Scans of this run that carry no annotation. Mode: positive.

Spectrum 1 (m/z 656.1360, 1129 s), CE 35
strong (>30%): 308.0754
medium (5-30%): 348.9556

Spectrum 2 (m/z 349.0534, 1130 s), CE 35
strong (>30%): 136.9247 137.9885 234.0865
medium (5-30%): 118.9197 314.3027 331.1519 332.1615 340.3394 343.7524
weak (<5%): 312.7202

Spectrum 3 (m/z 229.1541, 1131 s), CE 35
strong (>30%): 141.9478
medium (5-30%): 69.9502 123.9885 169.9953
weak (<5%): 113.9426

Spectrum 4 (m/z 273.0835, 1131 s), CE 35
strong (>30%): 136.9569

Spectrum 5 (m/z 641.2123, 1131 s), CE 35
strong (>30%): 325.0040 623.0146
medium (5-30%): 288.9401 299.0476 460.9048 478.6603 486.7531 504.4959 613.1469

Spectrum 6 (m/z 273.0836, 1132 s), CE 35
strong (>30%): 136.9211

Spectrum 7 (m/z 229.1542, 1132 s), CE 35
strong (>30%): 141.9501
medium (5-30%): 69.8820 124.0246 169.9891

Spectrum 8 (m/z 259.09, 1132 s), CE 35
strong (>30%): 122.9395 136.8989
weak (<5%): 130.0173

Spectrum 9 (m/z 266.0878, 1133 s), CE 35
strong (>30%): 136.9282
medium (5-30%): 248.0323 257.1635 257.8482
weak (<5%): 194.9812 238.1942

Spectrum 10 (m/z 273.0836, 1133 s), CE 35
strong (>30%): 136.9130

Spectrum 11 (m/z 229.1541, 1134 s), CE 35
strong (>30%): 142.0271
medium (5-30%): 123.9957 169.9115
weak (<5%): 69.9437 113.9945

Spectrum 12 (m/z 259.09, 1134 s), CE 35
strong (>30%): 122.9460 137.0053
medium (5-30%): 129.9872

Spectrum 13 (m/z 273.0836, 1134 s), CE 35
strong (>30%): 136.9168 137.9345
medium (5-30%): 256.1348
weak (<5%): 193.1573

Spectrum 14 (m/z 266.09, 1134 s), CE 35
strong (>30%): 137.0631
medium (5-30%): 151.9874 164.9872 178.0986 203.0469 208.7758 220.2804 248.1785
weak (<5%): 144.1578 168.0378

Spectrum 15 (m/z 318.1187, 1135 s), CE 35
strong (>30%): 182.0632
medium (5-30%): 136.9582

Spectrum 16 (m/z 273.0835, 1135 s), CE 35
strong (>30%): 136.9137 138.0215
medium (5-30%): 256.1876
weak (<5%): 128.9315 214.0375

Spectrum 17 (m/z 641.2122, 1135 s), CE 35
strong (>30%): 325.0463 486.7289 622.9777
medium (5-30%): 299.1809 460.9626 478.8052 504.8502 605.0026 632.3129
weak (<5%): 288.9643

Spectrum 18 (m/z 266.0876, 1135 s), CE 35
strong (>30%): 136.9192
medium (5-30%): 119.1286 224.8770 248.1008 248.7763 257.7924
weak (<5%): 144.0540 168.1016 195.1085 209.9442

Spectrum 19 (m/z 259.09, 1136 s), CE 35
strong (>30%): 122.9133 136.9883
medium (5-30%): 241.1822
weak (<5%): 130.0045 199.0852 235.8888 249.8552 250.7267

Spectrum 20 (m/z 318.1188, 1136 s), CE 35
strong (>30%): 182.0004
medium (5-30%): 136.9072
weak (<5%): 165.0626

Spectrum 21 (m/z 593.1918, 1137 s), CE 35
strong (>30%): 431.0811
medium (5-30%): 298.9175 460.8671
weak (<5%): 456.2844 575.1827

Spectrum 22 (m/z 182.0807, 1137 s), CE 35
strong (>30%): 164.9174
medium (5-30%): 135.9881

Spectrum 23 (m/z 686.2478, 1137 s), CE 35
strong (>30%): 325.0115 486.9327
medium (5-30%): 288.9251 342.9609 524.0768 587.6508 624.0342 665.1874 668.5900 671.1290

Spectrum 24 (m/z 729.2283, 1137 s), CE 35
strong (>30%): 367.1172 380.2845 381.2902 564.2261 600.2294 711.5698
medium (5-30%): 534.9689 692.8919 694.1470 698.2242

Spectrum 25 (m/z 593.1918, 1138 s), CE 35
strong (>30%): 431.0231
medium (5-30%): 299.1490 460.9442
weak (<5%): 295.0414

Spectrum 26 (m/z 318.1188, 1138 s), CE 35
strong (>30%): 181.9839
medium (5-30%): 136.9255

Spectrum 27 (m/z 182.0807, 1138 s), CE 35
strong (>30%): 164.9449
medium (5-30%): 135.9849

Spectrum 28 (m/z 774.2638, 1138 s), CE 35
strong (>30%): 404.0395 425.4850 497.5699 592.9781 638.1738 692.8303 701.3414 737.8049 755.4810
medium (5-30%): 376.3177

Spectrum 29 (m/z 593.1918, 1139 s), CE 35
strong (>30%): 431.0480
medium (5-30%): 298.8831 432.0479 461.0294
weak (<5%): 295.0158

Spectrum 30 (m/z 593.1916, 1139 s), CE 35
strong (>30%): 431.0199
medium (5-30%): 298.9192 460.7136

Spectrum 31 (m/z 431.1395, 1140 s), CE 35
strong (>30%): 136.9197
weak (<5%): 299.9883

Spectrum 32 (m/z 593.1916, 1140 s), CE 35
strong (>30%): 430.9852
medium (5-30%): 298.8984 460.9547
weak (<5%): 294.9891

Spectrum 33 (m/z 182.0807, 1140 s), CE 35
strong (>30%): 165.0222
medium (5-30%): 135.9751

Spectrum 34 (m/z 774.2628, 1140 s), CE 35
strong (>30%): 311.1895 425.0433 512.4753 628.7145 681.6968 727.6147 755.4959
medium (5-30%): 326.0529 435.2423 503.0891

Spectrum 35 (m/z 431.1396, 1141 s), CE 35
strong (>30%): 136.9597

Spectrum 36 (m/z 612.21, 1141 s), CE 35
strong (>30%): 431.1631
medium (5-30%): 481.3356 498.9001 544.3517
weak (<5%): 359.8752 390.0947 576.1510 587.0341 593.8945

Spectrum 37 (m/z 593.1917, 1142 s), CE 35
strong (>30%): 431.0489
medium (5-30%): 298.8321 432.1508 460.8173
weak (<5%): 269.0596 325.0926

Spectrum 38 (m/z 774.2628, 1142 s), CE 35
strong (>30%): 453.3835 496.9705 740.7372
medium (5-30%): 206.1178 280.2757

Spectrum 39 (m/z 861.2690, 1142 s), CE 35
strong (>30%): 431.0755

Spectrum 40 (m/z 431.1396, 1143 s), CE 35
strong (>30%): 137.0223

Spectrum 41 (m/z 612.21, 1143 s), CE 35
strong (>30%): 431.0707
medium (5-30%): 475.4783
weak (<5%): 449.1877 565.0357

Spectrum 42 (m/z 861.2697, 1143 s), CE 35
strong (>30%): 431.0256
weak (<5%): 566.3046

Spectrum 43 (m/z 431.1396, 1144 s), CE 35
strong (>30%): 136.9441 137.9242
medium (5-30%): 374.9863

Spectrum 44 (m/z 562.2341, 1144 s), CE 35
strong (>30%): 431.0488
weak (<5%): 407.4124 433.0580 511.9591 543.3349

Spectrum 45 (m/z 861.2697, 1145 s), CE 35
strong (>30%): 431.1170
weak (<5%): 530.0480 739.4554 852.2567

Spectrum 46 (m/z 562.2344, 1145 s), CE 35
strong (>30%): 431.1606
weak (<5%): 433.0963

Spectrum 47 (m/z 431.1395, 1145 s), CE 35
strong (>30%): 136.9630 137.9250
medium (5-30%): 342.7069 357.3930 414.3086
weak (<5%): 283.1138 375.3330 421.7655

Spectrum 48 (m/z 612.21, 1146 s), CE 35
strong (>30%): 431.1140
medium (5-30%): 270.1668 310.9918 450.1604 499.4245 501.0147 532.3787 564.9456 580.1402 593.3815

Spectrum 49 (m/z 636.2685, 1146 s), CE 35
strong (>30%): 324.8878
medium (5-30%): 271.1294 288.7338 474.1661 486.8889 618.2767

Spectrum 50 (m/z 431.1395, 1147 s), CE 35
strong (>30%): 136.9828
medium (5-30%): 137.9999 375.1504 413.6580
weak (<5%): 286.2472 370.2628 385.7611

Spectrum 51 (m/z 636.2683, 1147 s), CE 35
strong (>30%): 325.0266
medium (5-30%): 271.0101 288.8748 486.7670 618.2847
weak (<5%): 342.9273 504.9944

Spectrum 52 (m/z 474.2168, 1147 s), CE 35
strong (>30%): 294.1605 312.1147 456.0234
medium (5-30%): 289.0138 325.0364 349.1675 376.1132 390.2482 403.0121 455.3044

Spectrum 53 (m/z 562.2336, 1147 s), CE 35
strong (>30%): 431.0361
medium (5-30%): 433.0132 464.3385 511.8279 543.9298
weak (<5%): 502.8807

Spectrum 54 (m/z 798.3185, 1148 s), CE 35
strong (>30%): 324.9846 486.5472
medium (5-30%): 288.8305 487.1678 649.0582
weak (<5%): 270.9566 450.7356 780.0969

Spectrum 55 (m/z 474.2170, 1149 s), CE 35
strong (>30%): 145.0591 312.0999 324.9054 349.0391 456.1012
medium (5-30%): 294.1149 379.1110 386.0756 420.4276 457.4176

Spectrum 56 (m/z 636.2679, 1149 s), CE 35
strong (>30%): 325.0083
medium (5-30%): 271.0765 288.8774 486.7894 618.2355
weak (<5%): 456.3536 474.0521

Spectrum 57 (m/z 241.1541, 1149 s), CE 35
strong (>30%): 196.1001
medium (5-30%): 83.8817 128.0135 144.0138 224.1325
weak (<5%): 98.0557 168.1125 213.1986

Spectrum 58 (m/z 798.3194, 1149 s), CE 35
strong (>30%): 324.9844 487.0273 648.7253 666.8912
medium (5-30%): 455.3456 484.8977 539.2053 634.2242 652.3496

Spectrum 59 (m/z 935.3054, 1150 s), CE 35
strong (>30%): 505.1694 528.3679 610.7939 670.3997 708.6902 787.6464
medium (5-30%): 869.5851

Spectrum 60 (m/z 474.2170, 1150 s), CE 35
strong (>30%): 312.1487 456.1918
medium (5-30%): 288.7277 325.0082 349.2524 416.1528 437.2424 455.2703 462.5620 465.0107

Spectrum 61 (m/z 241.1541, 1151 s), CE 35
strong (>30%): 196.0960
medium (5-30%): 83.9229 128.0136 144.0895 224.1202
weak (<5%): 158.1245 168.0421 213.1708

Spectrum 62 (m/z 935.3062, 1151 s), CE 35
strong (>30%): 576.6712 916.2046 916.8683
medium (5-30%): 773.9207 806.0477

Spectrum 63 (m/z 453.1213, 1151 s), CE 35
strong (>30%): 159.0561 317.1715

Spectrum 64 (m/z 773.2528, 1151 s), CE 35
strong (>30%): 324.8694 412.9703 441.6553 541.0413 726.6255 755.5567
medium (5-30%): 467.9922 627.2890 668.6785 737.0870

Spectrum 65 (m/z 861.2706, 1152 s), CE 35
strong (>30%): 430.9867 725.1335
medium (5-30%): 432.1169 706.7205 714.1774 764.2419 826.3885 835.1451
weak (<5%): 681.7133 688.1994

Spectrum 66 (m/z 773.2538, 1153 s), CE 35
strong (>30%): 314.9641 326.2535 431.4274 554.8439 627.3489 674.9167 737.3586 755.3734
medium (5-30%): 468.9327 693.5499

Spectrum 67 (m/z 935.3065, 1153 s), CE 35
strong (>30%): 262.8858 918.7501
medium (5-30%): 337.8780 515.0305 520.0361 779.0542 823.8574

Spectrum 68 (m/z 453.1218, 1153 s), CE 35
strong (>30%): 158.9809 317.2082

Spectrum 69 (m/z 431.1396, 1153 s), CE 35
strong (>30%): 137.0024 137.9605
medium (5-30%): 139.1053 397.0722 415.1840 424.4900

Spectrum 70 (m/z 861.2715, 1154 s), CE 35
strong (>30%): 430.9895
medium (5-30%): 725.2519 797.1180
weak (<5%): 431.9784 465.8448 566.7252 704.9327

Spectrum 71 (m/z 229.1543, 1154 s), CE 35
strong (>30%): 141.9092
medium (5-30%): 69.9630 124.0135 169.9227
weak (<5%): 114.0778

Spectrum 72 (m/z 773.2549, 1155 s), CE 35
strong (>30%): 334.7544 528.7222 571.2003 627.6264
medium (5-30%): 713.1717 755.0613

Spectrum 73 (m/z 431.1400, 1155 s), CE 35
strong (>30%): 136.9742 137.9869
medium (5-30%): 139.0352 396.8917 415.0116
weak (<5%): 240.0223 308.3458 412.7771

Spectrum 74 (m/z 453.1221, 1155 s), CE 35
strong (>30%): 158.9938 317.1863

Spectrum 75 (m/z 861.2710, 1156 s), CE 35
strong (>30%): 430.6921 431.3123 431.9533 802.0501
medium (5-30%): 726.2383 843.3606

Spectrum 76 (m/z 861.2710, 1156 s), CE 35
strong (>30%): 707.1566 826.9498
medium (5-30%): 431.0631 432.8756 726.0366 766.8077

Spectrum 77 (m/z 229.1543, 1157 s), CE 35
strong (>30%): 141.9994
medium (5-30%): 69.8977 123.9865 170.0046

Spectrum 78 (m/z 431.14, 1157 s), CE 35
strong (>30%): 136.9326 138.0715
medium (5-30%): 138.9978 271.0031 397.1510 415.0501
weak (<5%): 307.0720

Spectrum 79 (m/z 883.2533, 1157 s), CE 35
strong (>30%): 453.1541
medium (5-30%): 317.1212

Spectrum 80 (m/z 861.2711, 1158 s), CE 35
strong (>30%): 433.1713 706.9058 827.1740
medium (5-30%): 432.3510 520.9899 664.6722 705.2606 727.0068 766.5157 820.9974

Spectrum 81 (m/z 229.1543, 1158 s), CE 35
strong (>30%): 142.0484
medium (5-30%): 123.9658 169.9300

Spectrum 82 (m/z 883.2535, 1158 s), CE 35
strong (>30%): 453.1372
medium (5-30%): 317.1420

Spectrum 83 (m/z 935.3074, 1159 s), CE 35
strong (>30%): 667.6380 691.1369 774.1509 900.4803
medium (5-30%): 274.9711 352.9360 918.1575

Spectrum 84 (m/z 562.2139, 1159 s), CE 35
strong (>30%): 521.1602 543.4804
medium (5-30%): 201.0120 309.2615 346.0107 382.1473 415.4771 431.0100

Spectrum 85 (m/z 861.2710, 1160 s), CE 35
strong (>30%): 707.0303 826.7845
medium (5-30%): 430.9585 432.3593 433.1882 649.6926 699.3361 705.2812 726.1478 827.4200

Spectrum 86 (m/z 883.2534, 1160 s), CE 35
strong (>30%): 453.1371
weak (<5%): 317.1197

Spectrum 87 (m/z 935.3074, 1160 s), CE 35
strong (>30%): 542.5664 611.9891 644.4484 664.3180 876.7741
medium (5-30%): 381.2708 780.4481 900.0278

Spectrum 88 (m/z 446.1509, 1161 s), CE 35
strong (>30%): 152.0410
medium (5-30%): 427.2768
weak (<5%): 134.9501

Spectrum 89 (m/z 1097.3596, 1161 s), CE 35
strong (>30%): 667.1213 1041.1919
medium (5-30%): 468.6337

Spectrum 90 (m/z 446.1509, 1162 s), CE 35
strong (>30%): 152.0263
weak (<5%): 135.0572 428.0374

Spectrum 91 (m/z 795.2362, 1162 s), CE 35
strong (>30%): 453.1244
medium (5-30%): 365.2233
weak (<5%): 317.2261

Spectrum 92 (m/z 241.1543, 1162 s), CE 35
strong (>30%): 196.0324
medium (5-30%): 83.9840 127.9314 144.0729 168.0593 213.1995 224.1037

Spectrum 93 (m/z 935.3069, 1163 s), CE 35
strong (>30%): 816.3622
medium (5-30%): 750.7219 755.1710

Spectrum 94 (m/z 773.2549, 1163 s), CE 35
strong (>30%): 420.6878 518.6810 547.4959 689.6174 708.2427 730.0516 756.6974
medium (5-30%): 737.9603

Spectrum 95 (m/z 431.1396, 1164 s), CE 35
strong (>30%): 137.0053

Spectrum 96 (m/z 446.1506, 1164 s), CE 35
strong (>30%): 152.0250
medium (5-30%): 134.9536
weak (<5%): 405.9220

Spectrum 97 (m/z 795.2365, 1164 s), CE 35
strong (>30%): 453.2043
medium (5-30%): 365.1736

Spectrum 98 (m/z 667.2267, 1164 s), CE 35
strong (>30%): 495.0418 514.0666 594.1282 648.9525 650.3188 658.0925
medium (5-30%): 319.2186 441.3542 505.0251 520.5454

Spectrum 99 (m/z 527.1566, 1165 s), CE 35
strong (>30%): 347.1812 365.1472 467.2794
medium (5-30%): 491.0262 509.2841
weak (<5%): 305.1288 366.2374

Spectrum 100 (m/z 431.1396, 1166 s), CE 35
strong (>30%): 136.8749
weak (<5%): 298.7804

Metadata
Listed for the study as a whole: food metagenome, blank sample
Instrument: LTQ-FT (Thermo Fisher Scientific)
This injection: food: Pork sausage Vienna; organism: food metagenome
Dataset: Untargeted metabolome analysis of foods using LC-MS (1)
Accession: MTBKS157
